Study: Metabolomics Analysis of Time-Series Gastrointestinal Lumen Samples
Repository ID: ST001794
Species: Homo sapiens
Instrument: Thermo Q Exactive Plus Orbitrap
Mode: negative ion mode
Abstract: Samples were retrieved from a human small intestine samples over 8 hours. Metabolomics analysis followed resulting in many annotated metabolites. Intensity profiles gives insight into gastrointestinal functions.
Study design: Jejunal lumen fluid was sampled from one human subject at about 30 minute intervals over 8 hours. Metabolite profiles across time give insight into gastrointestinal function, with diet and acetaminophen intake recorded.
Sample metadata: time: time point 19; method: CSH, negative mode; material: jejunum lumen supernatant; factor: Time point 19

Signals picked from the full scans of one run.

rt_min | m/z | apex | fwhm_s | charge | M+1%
2.47 | 336.909 | 1.3e5 | 8 | - | -
2.47 | 352.928 | 9.8e4 | 5 | - | -
2.47 | 305.022 | 8.1e4 | 7 | - | -
2.50 | 336.963 | 1.2e5 | 10 | - | -
2.50 | 393.294 | 1.0e5 | 5 | - | -
2.50 | 316.922 | 9.4e4 | 7 | - | -
2.51 | 396.929 | 2.0e5 | 12 | - | -
2.51 | 218.005 | 1.8e5 | 10 | - | -
2.51 | 159.974 | 9.5e4 | 8 | - | -
2.51 | 370.242 | 1.1e5 | 4 | - | -
2.51 | 381.008 | 9.1e4 | 8 | - | -
2.52 | 137.026 | 3.4e5 | 6 | - | -
2.52 | 212.103 | 1.5e5 | 12 | - | -
2.53 | 305.022 | 5.9e4 | 2 | - | -
2.53 | 212.055 | 3.4e5 | 29 | - | -
2.53 | 464.312 | 1.3e5 | 2 | - | -
2.54 | 288.291 | 3.0e5 | 3 | - | -
2.54 | 142.039 | 5.7e4 | 5 | - | -
2.55 | 139.005 | 3.0e5 | 6 | - | -
2.55 | 214.064 | 1.6e5 | 4 | - | -
2.56 | 171.101 | 2.3e5 | 4 | - | -
2.56 | 425.233 | 1.3e5 | 3 | - | -
2.56 | 365.230 | 1.9e5 | 3 | - | -
2.56 | 358.150 | 1.9e5 | 3 | - | -
2.56 | 317.224 | 1.8e5 | 2 | - | -
2.56 | 321.240 | 8.9e4 | 3 | - | -
2.56 | 178.944 | 7.3e4 | 9 | - | -
2.57 | 466.297 | 2.5e5 | 3 | - | -
2.57 | 439.236 | 2.4e5 | 3 | - | -
2.57 | 345.260 | 1.9e5 | 2 | - | -
2.57 | 403.242 | 1.0e5 | 3 | - | -
2.57 | 469.213 | 8.5e4 | 4 | - | -
2.57 | 521.239 | 7.4e4 | 4 | - | -
2.58 | 339.206 | 4.7e5 | 5 | - | -
2.58 | 212.927 | 3.6e5 | 2 | - | -
2.58 | 327.253 | 3.4e5 | 3 | - | -
2.58 | 211.226 | 2.8e5 | 2 | - | -
2.58 | 279.953 | 2.7e5 | 2 | - | -
2.58 | 667.487 | 2.6e5 | 1 | - | -
2.58 | 177.947 | 5.8e4 | 4 | - | -
2.58 | 341.203 | 1.8e5 | 3 | - | -
2.58 | 265.147 | 8.3e4 | 3 | - | -
2.59 | 135.034 | 2.7e5 | 22 | - | -
2.59 | 212.096 | 2.2e5 | 14 | - | -
2.59 | 303.232 | 1.8e5 | 4 | - | -
2.59 | 433.334 | 6.0e4 | 12 | - | -
2.60 | 393.293 | 1.5e5 | 1 | - | -
2.60 | 157.085 | 1.2e5 | 7 | - | -
2.61 | 212.039 | 6.5e4 | 4 | - | -
2.62 | 339.231 | 3.1e5 | 3 | - | -
2.62 | 212.050 | 1.7e5 | 5 | - | -
2.62 | 116.971 | 2.3e5 | 18 | - | -
2.63 | 116.933 | 8.5e4 | 4 | - | -
2.64 | 137.026 | 2.9e5 | 2 | - | -
2.64 | 364.888 | 8.4e4 | 5 | - | -
2.65 | 127.000 | 3.3e5 | 9 | - | -
2.65 | 142.039 | 9.4e4 | 3 | - | -
2.65 | 286.973 | 7.5e4 | 2 | - | -
2.66 | 365.245 | 1.5e5 | 2 | - | -
2.66 | 653.404 | 1.5e5 | 2 | - | -
2.67 | 137.026 | 4.0e5 | 5 | - | -
2.67 | 287.910 | 1.1e5 | 6 | - | -
2.67 | 242.984 | 1.0e5 | 4 | - | -
2.68 | 212.099 | 1.7e5 | 8 | - | -
2.69 | 434.930 | 9.7e4 | 6 | - | -
2.70 | 199.169 | 1.4e5 | 5 | - | -
2.70 | 358.944 | 1.4e5 | 4 | - | -
2.70 | 154.949 | 6.2e4 | 3 | - | -
2.71 | 212.926 | 2.5e5 | 5 | - | -
2.71 | 211.226 | 1.9e5 | 3 | - | -
2.71 | 352.928 | 1.1e5 | 3 | - | -
2.72 | 270.251 | 1.4e5 | 6 | - | -
2.73 | 144.973 | 1.1e5 | 2 | - | -
2.74 | 496.889 | 9.0e4 | 4 | - | -
2.74 | 139.005 | 2.8e5 | 6 | - | -
2.74 | 171.138 | 1.4e5 | 4 | - | -
2.76 | 316.923 | 1.0e5 | 8 | - | -
2.76 | 116.024 | 1.0e5 | 4 | - | -
2.77 | 174.961 | 1.1e5 | 5 | - | -
2.78 | 137.026 | 4.0e5 | 14 | - | -
2.78 | 272.921 | 9.6e4 | 6 | - | -
2.78 | 141.981 | 8.3e4 | 3 | - | -
2.78 | 215.081 | 6.2e4 | 16 | - | -
2.79 | 364.888 | 1.3e5 | 3 | - | -
2.80 | 214.065 | 1.6e5 | 6 | - | -
2.80 | 591.389 | 1.1e5 | 2 | - | -
2.80 | 412.894 | 9.3e4 | 3 | - | -
2.81 | 307.263 | 2.7e5 | 3 | - | -
2.82 | 201.024 | 8.8e4 | 16 | - | -
2.83 | 418.912 | 1.2e5 | 5 | - | -
2.83 | 284.989 | 1.0e5 | 2 | - | -
2.83 | 440.947 | 5.7e4 | 23 | - | -
2.83 | 401.289 | 4.5e5 | 3 | 1 | 34
2.83 | 119.023 | 8.8e4 | 4 | - | -
2.84 | 351.250 | 1.6e5 | 2 | - | -
2.84 | 367.230 | 8.6e4 | 3 | - | -
2.85 | 403.305 | 2.4e5 | 4 | - | -
2.85 | 212.052 | 2.3e5 | 17 | - | -
2.85 | 159.974 | 1.6e5 | 2 | - | -
2.85 | 175.952 | 1.3e5 | 7 | - | -
